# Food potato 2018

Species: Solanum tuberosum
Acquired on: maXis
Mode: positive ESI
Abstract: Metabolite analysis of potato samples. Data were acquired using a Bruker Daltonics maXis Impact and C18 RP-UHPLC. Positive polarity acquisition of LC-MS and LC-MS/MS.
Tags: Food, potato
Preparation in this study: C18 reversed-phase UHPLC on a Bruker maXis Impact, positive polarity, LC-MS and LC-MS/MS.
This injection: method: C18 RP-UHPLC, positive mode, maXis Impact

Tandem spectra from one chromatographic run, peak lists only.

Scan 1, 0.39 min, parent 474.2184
86.0961 ... 22; 132.1014 ... 56; 133.0601 ... 11; 133.1052 ... 5; 135.0433 ... 4; 139.0383 ... 5; 145.0280 ... 6; 163.0383 ... 100; 164.0426 ... 7

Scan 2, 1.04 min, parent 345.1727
85.0289 ... 6; 110.0699 ... 35; 116.0674 ... 5; 125.0588 ... 18; 129.1029 ... 8; 133.0280 ... 100; 134.0308 ... 8; 137.0585 ... 41; 151.0773 ... 10; 163.0368 ... 6; 165.0544 ... 48; 166.0586 ... 11; 176.0812 ... 6; 183.0644 ... 71; 201.1038 ... 8; 207.1219 ... 5; 264.1434 ... 5; 267.1076 ... 6; 274.1299 ... 7; 306.1180 ... 6

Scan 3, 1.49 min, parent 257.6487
112.1117 ... 5; 115.0534 ... 6; 123.0431 ... 28; 142.0645 ... 25; 145.0748 ... 7; 170.0593 ... 100; 188.0700 ... 31

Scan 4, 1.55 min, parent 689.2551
144.0801 ... 99; 145.0831 ... 9; 147.0419 ... 4; 217.0967 ... 100; 218.0997 ... 17

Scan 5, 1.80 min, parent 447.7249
105.0650 ... 4; 126.0536 ... 3; 136.0740 ... 5; 175.1187 ... 10; 229.0904 ... 5; 230.0909 ... 4; 259.1184 ... 100; 260.1207 ... 15; 284.1147 ... 22; 285.1158 ... 4; 288.2023 ... 3; 301.1407 ... 18; 302.1237 ... 29; 303.1225 ... 4; 406.1731 ... 32; 407.1723 ... 6

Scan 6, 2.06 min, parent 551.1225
135.0427 ... 7; 145.0293 ... 4; 163.0386 ... 100; 164.0410 ... 11; 231.0189 ... 5; 249.0281 ... 4; 255.0182 ... 3; 273.0275 ... 8; 393.0487 ... 8; 405.0668 ... 4; 411.0591 ... 15; 429.0704 ... 19

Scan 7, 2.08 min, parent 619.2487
129.1381 ... 9; 163.0380 ... 100; 164.0415 ... 11; 166.0853 ... 9; 222.1102 ... 10; 265.1536 ... 47; 266.1568 ... 10; 293.1853 ... 18; 331.9542 ... 7; 367.2688 ... 35; 368.2737 ... 7; 393.9687 ... 17; 413.9752 ... 10; 415.9701 ... 10; 455.9863 ... 15; 475.9927 ... 15; 477.9872 ... 30; 529.3010 ... 43; 530.3022 ... 15; 540.0042 ... 86; 541.0059 ... 7; 558.0157 ... 31

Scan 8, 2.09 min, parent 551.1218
135.0429 ... 4; 145.0275 ... 6; 163.0379 ... 100; 164.0409 ... 11; 213.0048 ... 4; 231.0191 ... 5; 249.0272 ... 4; 273.0265 ... 5; 374.0721 ... 5; 393.0459 ... 5; 405.0700 ... 4; 411.0571 ... 13; 429.0674 ... 13; 430.0712 ... 4

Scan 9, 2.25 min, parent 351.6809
117.0325 ... 5; 135.0428 ... 18; 136.0745 ... 5; 145.0272 ... 15; 156.0752 ... 4; 163.0376 ... 100

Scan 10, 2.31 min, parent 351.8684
117.0326 ... 4; 129.0999 ... 4; 135.0428 ... 17; 145.0271 ... 12; 163.0377 ... 100; 164.0410 ... 4

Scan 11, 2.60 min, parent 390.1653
84.0432 ... 10; 120.0796 ... 69; 121.0827 ... 8; 123.0425 ... 41; 129.0996 ... 5; 130.0484 ... 18; 146.0592 ... 5; 155.1194 ... 5; 163.0358 ... 8; 164.0689 ... 15; 165.0536 ... 10; 166.0852 ... 42; 179.0143 ... 53; 222.1111 ... 100; 223.1129 ... 11; 278.0836 ... 6; 292.0990 ... 5; 293.1845 ... 8; 310.2097 ... 14; 336.1910 ... 5; 352.2198 ... 5; 366.1830 ... 11

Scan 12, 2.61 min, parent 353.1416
84.0813 ... 5; 110.0694 ... 17; 117.0311 ... 5; 129.1004 ... 13; 135.0425 ... 19; 136.0742 ... 3; 145.0271 ... 13; 156.0753 ... 25; 159.1009 ... 3; 163.0371 ... 100; 164.0425 ... 4; 187.1449 ... 4

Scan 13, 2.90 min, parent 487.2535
72.0795 ... 4; 110.0695 ... 6; 129.1010 ... 7; 136.0731 ... 11; 147.0413 ... 100; 148.0435 ... 8; 156.0750 ... 14; 173.1256 ... 29; 200.0997 ... 7; 201.1198 ... 7; 293.0983 ... 31; 294.0990 ... 3

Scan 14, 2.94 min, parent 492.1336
129.0998 ... 5; 145.0248 ... 3; 147.0416 ... 100; 148.0459 ... 9; 177.0522 ... 15; 213.0894 ... 4; 293.0986 ... 25; 294.1034 ... 6

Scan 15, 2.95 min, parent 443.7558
110.0692 ... 6; 117.0324 ... 3; 129.0998 ... 10; 136.0726 ... 8; 141.0986 ... 4; 145.0257 ... 27; 149.0578 ... 4; 156.0741 ... 14; 161.0577 ... 3; 177.0519 ... 100; 178.0554 ... 11; 186.1211 ... 7; 187.0366 ... 5; 251.0667 ... 4; 277.0460 ... 4; 283.0568 ... 4; 309.0712 ... 8; 408.1389 ... 3

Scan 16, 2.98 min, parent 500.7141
84.0430 ... 5; 112.0377 ... 5; 123.0418 ... 55; 124.0454 ... 5; 129.1356 ... 5; 130.0478 ... 24; 136.0726 ... 5; 165.0524 ... 11; 179.0136 ... 40; 195.0079 ... 6; 221.0230 ... 5; 222.1094 ... 100; 223.1130 ... 14; 254.0814 ... 5; 278.0810 ... 6; 293.1815 ... 51; 294.1441 ... 5; 294.1842 ... 10; 349.1531 ... 8; 376.1669 ... 11; 463.1975 ... 17; 463.7005 ... 9

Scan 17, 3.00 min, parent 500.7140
84.0434 ... 11; 123.0418 ... 99; 124.0447 ... 10; 129.0998 ... 8; 130.0478 ... 35; 165.0519 ... 13; 169.0945 ... 8; 179.0135 ... 37; 222.1094 ... 100; 223.1121 ... 14; 254.0807 ... 15; 278.0812 ... 22; 293.1824 ... 63; 294.1437 ... 9; 294.1840 ... 12; 325.1528 ... 9; 349.1534 ... 17; 376.1670 ... 14; 398.1341 ... 8; 463.1970 ... 17; 463.6990 ... 9; 469.2040 ... 7

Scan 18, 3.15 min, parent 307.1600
118.0418 ... 4; 133.0618 ... 29; 134.0645 ... 4; 161.0565 ... 100; 162.0608 ... 11

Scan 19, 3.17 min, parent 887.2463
271.0551 ... 100; 272.0585 ... 17; 433.1055 ... 12; 434.1093 ... 3; 725.1959 ... 17; 726.1989 ... 7; 887.2457 ... 6

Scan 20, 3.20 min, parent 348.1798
112.1092 ... 6; 123.0411 ... 100; 124.0446 ... 8; 129.1357 ... 5; 137.0564 ... 5; 165.0513 ... 12; 222.1079 ... 73; 223.1114 ... 9; 293.1802 ... 26; 294.1832 ... 4

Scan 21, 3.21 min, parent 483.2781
70.0640 ... 14; 102.0522 ... 7; 126.0520 ... 19; 129.0991 ... 33; 144.0629 ... 9; 157.0935 ... 7; 169.1296 ... 100; 170.1330 ... 11; 171.0723 ... 12; 189.0839 ... 23; 197.1244 ... 55; 226.1498 ... 51; 227.1521 ... 9; 231.1651 ... 10; 254.1446 ... 8; 296.1193 ... 11; 325.2170 ... 8; 328.2169 ... 52; 329.2193 ... 11; 353.2109 ... 10; 375.2425 ... 7; 456.3100 ... 7

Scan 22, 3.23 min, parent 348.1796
112.1096 ... 6; 123.0411 ... 100; 124.0446 ... 7; 129.1354 ... 4; 137.0560 ... 5; 165.0510 ... 10; 222.1079 ... 70; 223.1112 ... 8; 293.1799 ... 19; 294.1834 ... 4

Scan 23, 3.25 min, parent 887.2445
271.0547 ... 100; 272.0582 ... 18; 433.1049 ... 17; 434.1083 ... 4; 725.1948 ... 19; 726.1981 ... 8; 887.2448 ... 10

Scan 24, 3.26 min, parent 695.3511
163.0355 ... 7; 220.0923 ... 8; 222.1080 ... 30; 223.1113 ... 4; 293.1802 ... 53; 294.1831 ... 10; 513.2976 ... 4; 531.3088 ... 26; 532.3127 ... 8; 693.3368 ... 100; 695.3492 ... 31

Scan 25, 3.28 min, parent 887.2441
271.0546 ... 100; 272.0580 ... 19; 433.1047 ... 18; 434.1081 ... 4; 725.1942 ... 21; 726.1977 ... 9; 887.2441 ... 10

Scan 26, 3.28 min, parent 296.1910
84.0788 ... 19; 86.0944 ... 4; 103.0506 ... 17; 120.0778 ... 100; 121.0808 ... 4; 129.0989 ... 47; 130.1010 ... 7; 147.0394 ... 3; 152.1377 ... 3; 200.1339 ... 5; 224.1708 ... 5; 270.1766 ... 3

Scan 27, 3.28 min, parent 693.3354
129.0985 ... 4; 136.0720 ... 2; 163.0357 ... 7; 220.0907 ... 7; 221.1248 ... 2; 222.1081 ... 39; 223.1123 ... 4; 271.0538 ... 8; 272.0594 ... 3; 291.1640 ... 5; 293.1801 ... 61; 294.1835 ... 10; 455.2083 ... 4; 457.2243 ... 3; 513.2903 ... 3; 529.2922 ... 7; 530.2966 ... 2; 531.3075 ... 28; 532.3102 ... 8; 533.3032 ... 2; 691.3193 ... 6; 693.3360 ... 100

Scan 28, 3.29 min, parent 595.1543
70.0639 ... 5; 86.0949 ... 12; 120.0801 ... 6; 129.0986 ... 27; 130.0476 ... 7; 136.0732 ... 14; 169.0916 ... 4; 171.1089 ... 5; 177.0505 ... 4; 183.1427 ... 5; 185.1611 ... 6; 199.1037 ... 8; 211.1425 ... 5; 259.0913 ... 6; 271.0543 ... 100; 272.0581 ... 15; 312.1850 ... 9; 425.2700 ... 4; 433.1049 ... 7; 574.3568 ... 11; 575.3506 ... 4; 592.3720 ... 5

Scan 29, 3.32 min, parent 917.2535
271.0544 ... 100; 272.0580 ... 17; 301.0645 ... 24; 302.0680 ... 4; 433.1045 ... 18; 434.1079 ... 4; 463.1143 ... 4; 755.2035 ... 23; 756.2070 ... 10; 917.2531 ... 12

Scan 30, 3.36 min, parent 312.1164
89.0371 ... 3; 117.0305 ... 22; 145.0246 ... 100; 146.0279 ... 8; 149.0559 ... 21; 177.0502 ... 93; 178.0536 ... 8

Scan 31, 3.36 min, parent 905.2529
111.0412 ... 3; 121.0253 ... 36; 147.0403 ... 73; 148.0435 ... 7; 213.0862 ... 4; 271.0540 ... 43; 272.0574 ... 7; 275.0851 ... 6; 289.0644 ... 100; 290.0677 ... 17; 293.0956 ... 67; 294.0992 ... 11; 313.0637 ... 6; 331.0744 ... 3; 381.0894 ... 4; 433.1040 ... 10; 455.1456 ... 3; 725.1921 ... 7; 887.2415 ... 3

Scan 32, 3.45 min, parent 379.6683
84.0433 ... 10; 86.0950 ... 28; 93.0411 ... 7; 102.0519 ... 8; 103.0514 ... 7; 104.0515 ... 16; 110.0687 ... 100; 120.0779 ... 71; 129.0990 ... 20; 146.0599 ... 12; 155.0883 ... 9; 166.0827 ... 19; 167.0808 ... 6; 176.1144 ... 23; 185.1606 ... 31; 202.1036 ... 10; 231.1178 ... 26; 247.1252 ... 11; 257.1101 ... 8; 258.0933 ... 11; 275.1175 ... 17; 279.1632 ... 6

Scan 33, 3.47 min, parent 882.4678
147.0411 ... 2; 271.0543 ... 15; 272.0579 ... 2; 293.0953 ... 1; 301.0645 ... 1; 433.1032 ... 3; 725.1944 ... 3; 866.4740 ... 2; 867.4783 ... 1; 882.4686 ... 100

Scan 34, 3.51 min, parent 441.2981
86.0947 ... 29; 116.0680 ... 40; 185.1606 ... 100; 186.1642 ... 12; 213.1553 ... 62; 214.1581 ... 7; 229.1499 ... 26; 230.1524 ... 4

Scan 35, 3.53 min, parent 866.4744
866.4743 ... 100

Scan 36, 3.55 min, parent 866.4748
129.0980 ... 1; 147.0415 ... 1; 271.0546 ... 1; 293.0959 ... 1; 863.4625 ... 1; 863.9698 ... 1; 864.4635 ... 2; 866.4752 ... 100

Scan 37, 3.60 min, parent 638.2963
123.0407 ... 5; 165.0515 ... 4; 222.1080 ... 100; 223.1119 ... 16; 236.1230 ... 11; 293.1804 ... 89; 294.1839 ... 16; 456.2409 ... 95; 457.2361 ... 37; 458.2364 ... 7; 474.2514 ... 96; 475.2547 ... 27; 476.2581 ... 5; 638.2955 ... 35

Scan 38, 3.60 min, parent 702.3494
129.0993 ... 40; 130.0463 ... 18; 147.0732 ... 49; 183.1459 ... 48; 185.0522 ... 19; 202.0782 ... 16; 211.1401 ... 19; 213.0455 ... 12; 230.0728 ... 81; 246.1400 ... 19; 276.1656 ... 17; 298.1337 ... 12; 326.1653 ... 100; 327.1243 ... 35; 327.1674 ... 19; 491.2528 ... 15; 502.2876 ... 20; 538.2052 ... 12; 555.2301 ... 22; 587.8162 ... 58; 588.3178 ... 33; 588.8182 ... 12

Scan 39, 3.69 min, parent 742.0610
129.1001 ... 11; 147.0425 ... 7; 169.1315 ... 7; 183.1452 ... 7; 185.0896 ... 6; 186.1206 ... 6; 197.1274 ... 6; 211.1425 ... 6; 271.0566 ... 7; 274.1002 ... 6; 300.1156 ... 14; 371.1536 ... 8; 425.2341 ... 9; 454.1898 ... 8; 472.1986 ... 9; 472.2830 ... 100; 473.2868 ... 26; 585.2819 ... 5; 704.0308 ... 6; 704.3680 ... 9; 704.7013 ... 6; 742.0598 ... 21

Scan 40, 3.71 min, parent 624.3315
166.0842 ... 6; 253.1153 ... 5; 477.9837 ... 3; 539.9993 ... 12; 558.0102 ... 4; 622.0207 ... 100

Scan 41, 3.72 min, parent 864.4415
86.0952 ... 19; 110.0699 ... 34; 136.0742 ... 16; 159.0884 ... 19; 175.1133 ... 16; 185.1624 ... 63; 199.1049 ... 25; 213.1568 ... 98; 227.0997 ... 64; 326.1673 ... 40; 326.2411 ... 17; 349.1564 ... 17; 556.3116 ... 23; 563.2139 ... 28; 701.8244 ... 100; 702.3262 ... 80; 702.8259 ... 34; 758.3594 ... 30; 758.8657 ... 28; 759.3671 ... 17; 862.4440 ... 41; 864.4474 ... 46

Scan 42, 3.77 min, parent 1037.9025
110.0683 ... 6; 159.0881 ... 11; 175.1034 ... 7; 221.0985 ... 35; 249.0927 ... 58; 250.0953 ... 8; 320.1289 ... 20; 435.1541 ... 53; 436.1568 ... 12; 994.1252 ... 6; 994.3777 ... 6; 994.6301 ... 6; 1018.8925 ... 7; 1019.1458 ... 9; 1019.3937 ... 8; 1019.6442 ... 6; 1033.1483 ... 6; 1033.3994 ... 9; 1033.6477 ... 10; 1033.9001 ... 9; 1034.1505 ... 7; 1037.9026 ... 100

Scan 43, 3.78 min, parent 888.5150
109.0986 ... 6; 116.1035 ... 9; 126.1247 ... 11; 129.0516 ... 11; 147.0619 ... 9; 253.1898 ... 7; 271.0541 ... 17; 380.3237 ... 22; 381.3261 ... 7; 398.3344 ... 31; 399.3372 ... 10; 416.3438 ... 17; 417.3463 ... 5; 724.4492 ... 10; 852.4939 ... 8; 870.5040 ... 75; 871.5066 ... 40; 872.5090 ... 12; 884.4841 ... 7; 885.4863 ... 13; 886.4990 ... 100; 888.5128 ... 85

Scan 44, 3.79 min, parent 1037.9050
110.0686 ... 10; 120.0775 ... 12; 130.0630 ... 11; 159.0880 ... 23; 175.1041 ... 11; 183.1454 ... 7; 221.0989 ... 70; 222.1016 ... 7; 233.1223 ... 7; 249.0935 ... 100; 250.0968 ... 11; 261.1195 ... 8; 292.1349 ... 9; 320.1298 ... 36; 435.1555 ... 88; 435.2139 ... 8; 436.1578 ... 24; 1019.1432 ... 7; 1019.3958 ... 9; 1033.6498 ... 10; 1033.9019 ... 7; 1037.9045 ... 86

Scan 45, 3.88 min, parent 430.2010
112.1089 ... 6; 120.0771 ... 4; 123.0411 ... 100; 124.0451 ... 7; 129.0972 ... 4; 136.0710 ... 3; 137.0562 ... 5; 165.0515 ... 10; 171.1099 ... 4; 222.1069 ... 68; 223.1115 ... 10; 249.1302 ... 6; 293.1797 ... 29; 294.1814 ... 7

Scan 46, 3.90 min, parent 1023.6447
120.0774 ... 11; 129.0991 ... 12; 130.0627 ... 10; 136.0703 ... 9; 159.0880 ... 31; 176.0777 ... 8; 183.1462 ... 12; 221.0983 ... 60; 222.1011 ... 7; 226.1461 ... 10; 249.0919 ... 100; 250.0976 ... 11; 271.0562 ... 7; 281.1423 ... 7; 320.1303 ... 25; 378.1961 ... 15; 435.1529 ... 82; 435.2065 ... 7; 436.1549 ... 20; 1019.3829 ... 11; 1019.6343 ... 7; 1023.6436 ... 67

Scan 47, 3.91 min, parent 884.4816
85.0264 ... 1; 114.0884 ... 1; 129.0515 ... 2; 145.0459 ... 1; 147.0613 ... 1; 253.1892 ... 2; 271.0541 ... 1; 271.1996 ... 1; 396.3178 ... 1; 414.3278 ... 2; 415.3305 ... 1; 866.4688 ... 1; 867.4741 ... 1; 882.4896 ... 1; 884.4813 ... 100

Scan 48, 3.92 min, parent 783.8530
102.0517 ... 18; 120.0785 ... 20; 129.0632 ... 32; 129.0996 ... 46; 147.0721 ... 32; 183.1434 ... 24; 233.0903 ... 20; 240.0916 ... 70; 241.0784 ... 19; 258.1028 ... 100; 260.1880 ... 22; 298.1681 ... 23; 328.1834 ... 22; 371.1284 ... 33; 375.2128 ... 19; 389.1374 ... 33; 472.1735 ... 37; 651.3175 ... 21; 780.4152 ... 39; 780.9127 ... 38; 781.4184 ... 20; 783.8552 ... 22

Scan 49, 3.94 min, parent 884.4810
85.0263 ... 1; 114.0878 ... 1; 129.0501 ... 2; 145.0451 ... 1; 147.0614 ... 2; 253.1893 ... 3; 271.0531 ... 3; 271.1974 ... 1; 383.3223 ... 2; 396.3166 ... 1; 401.3305 ... 1; 414.3268 ... 2; 415.3276 ... 1; 866.4714 ... 1; 867.4677 ... 1; 882.4634 ... 3; 884.4805 ... 100

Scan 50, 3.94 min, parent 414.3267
109.0993 ... 1; 114.0872 ... 3; 121.0945 ... 1; 124.1089 ... 1; 126.1235 ... 1; 133.0968 ... 3; 145.0970 ... 2; 147.1128 ... 4; 157.0968 ... 7; 159.1129 ... 3; 173.1289 ... 1; 175.1068 ... 3; 197.1282 ... 1; 211.1436 ... 1; 213.1543 ... 1; 253.1888 ... 13; 254.1926 ... 4; 271.1990 ... 16; 272.2033 ... 2; 396.3166 ... 15; 397.3200 ... 5; 414.3267 ... 100

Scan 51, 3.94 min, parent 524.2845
85.0260 ... 43; 97.0252 ... 6; 110.0658 ... 6; 120.0771 ... 8; 127.0349 ... 14; 129.0506 ... 18; 129.0992 ... 14; 130.0529 ... 6; 136.0730 ... 7; 145.0455 ... 19; 147.0605 ... 16; 163.0549 ... 6; 249.2116 ... 6; 255.0824 ... 7; 255.2025 ... 14; 365.3114 ... 6; 383.3215 ... 31; 384.3275 ... 11; 398.3332 ... 100; 399.3334 ... 40; 401.3327 ... 9; 445.7352 ... 8

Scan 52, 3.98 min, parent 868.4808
866.4650 ... 10; 868.4812 ... 100

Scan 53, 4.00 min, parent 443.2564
85.0256 ... 5; 129.0501 ... 3; 398.3298 ... 100; 399.3331 ... 32; 400.3360 ... 5

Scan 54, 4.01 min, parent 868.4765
866.4595 ... 1; 868.4772 ... 100

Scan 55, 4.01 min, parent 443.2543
85.0253 ... 5; 129.0491 ... 4; 398.3277 ... 100; 399.3313 ... 32; 400.3345 ... 4

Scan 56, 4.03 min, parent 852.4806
850.4656 ... 3; 852.4818 ... 100

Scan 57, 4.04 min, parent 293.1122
71.0470 ... 17; 83.0457 ... 42; 85.0253 ... 100; 95.0463 ... 11; 97.0607 ... 7; 99.0412 ... 8; 109.0232 ... 14; 111.0399 ... 81; 113.0558 ... 9; 117.0493 ... 8; 125.0547 ... 18; 127.0339 ... 14; 129.0494 ... 43; 135.0387 ... 7; 137.0534 ... 7; 139.0333 ... 9; 147.0608 ... 17; 149.0532 ... 11; 153.0490 ... 81; 157.0437 ... 14; 171.0570 ... 42; 239.0798 ... 11

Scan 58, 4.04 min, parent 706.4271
704.4116 ... 1; 706.4274 ... 100

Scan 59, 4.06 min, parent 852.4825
852.4830 ... 100; 852.8729 ... 3; 852.9750 ... 2

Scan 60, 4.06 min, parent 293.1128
71.0105 ... 10; 71.0468 ... 17; 83.0463 ... 31; 85.0253 ... 100; 87.0403 ... 7; 95.0445 ... 11; 99.0412 ... 13; 101.0547 ... 8; 109.0243 ... 9; 111.0396 ... 78; 121.0603 ... 8; 125.0569 ... 14; 127.0318 ... 12; 129.0491 ... 56; 137.0538 ... 8; 139.0350 ... 9; 147.0605 ... 18; 149.0550 ... 9; 153.0489 ... 71; 157.0431 ... 14; 171.0578 ... 33; 239.0841 ... 9

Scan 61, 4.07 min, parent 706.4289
120.0763 ... 1; 706.4285 ... 100

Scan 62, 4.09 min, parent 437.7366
85.0256 ... 8; 111.0406 ... 4; 129.0490 ... 12; 398.3294 ... 100; 399.3324 ... 31; 400.3349 ... 6; 437.7331 ... 9

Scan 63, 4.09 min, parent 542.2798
84.0779 ... 25; 85.0254 ... 10; 86.0929 ... 9; 102.0520 ... 19; 129.0970 ... 49; 136.0707 ... 100; 137.0745 ... 13; 201.1550 ... 8; 226.1131 ... 17; 227.0976 ... 14; 237.1174 ... 22; 244.1213 ... 11; 265.1089 ... 10; 307.1457 ... 19; 313.1382 ... 15; 316.1516 ... 17; 330.1194 ... 9; 341.1344 ... 13; 358.1589 ... 28; 395.2872 ... 9; 455.2050 ... 11; 470.1987 ... 9
